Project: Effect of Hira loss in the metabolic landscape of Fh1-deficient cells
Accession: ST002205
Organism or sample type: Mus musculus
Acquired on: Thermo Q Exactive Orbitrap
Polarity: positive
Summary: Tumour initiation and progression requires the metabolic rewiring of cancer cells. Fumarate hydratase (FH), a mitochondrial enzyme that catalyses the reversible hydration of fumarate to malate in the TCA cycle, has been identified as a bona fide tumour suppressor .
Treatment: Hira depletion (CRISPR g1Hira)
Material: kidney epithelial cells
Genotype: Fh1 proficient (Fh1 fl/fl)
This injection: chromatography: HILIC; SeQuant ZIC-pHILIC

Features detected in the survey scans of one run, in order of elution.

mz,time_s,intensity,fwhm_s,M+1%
130.097,905,8.7e5,18,-
98.983,905,6.5e5,128,-
127.098,905,4.3e5,28,-
823.593,905,2.3e5,23,-
117.091,905,2.2e5,23,-
252.163,906,7.3e5,12,33
212.078,906,3.9e5,8,-
348.028,906,2.6e5,20,-
115.075,906,2.3e5,9,-
243.137,907,4.6e5,81,-
710.076,907,4.5e5,25,-
828.254,907,2.4e5,18,-
537.165,907,2.1e5,6,-
189.134,911,1.5e6,13,-
220.182,911,2.7e5,35,-
831.278,912,3.9e5,12,-
388.253,912,2.8e5,19,-
621.442,913,2.9e5,22,-
714.810,913,2.8e5,7,-
621.317,914,2.2e5,20,-
309.094,915,3.7e5,41,-
706.653,915,2.1e5,11,-
706.511,916,3.4e5,12,-
370.233,916,2.5e5,97,-
831.110,918,4.8e5,15,-
185.092,918,4.0e5,194,-
212.071,918,2.2e5,12,-
618.323,919,4.5e5,12,-
617.695,919,2.5e5,8,-
217.107,921,4.9e5,329,-
212.117,922,2.9e5,13,-
213.094,925,1.2e6,9,-
709.790,927,3.2e5,27,-
831.277,927,2.7e5,23,-
831.026,928,3.6e5,8,-
232.117,928,3.1e5,46,-
88.076,929,1.8e6,6,-
578.273,929,2.2e5,15,-
212.072,929,2.2e5,13,-
254.994,929,2.1e5,42,-
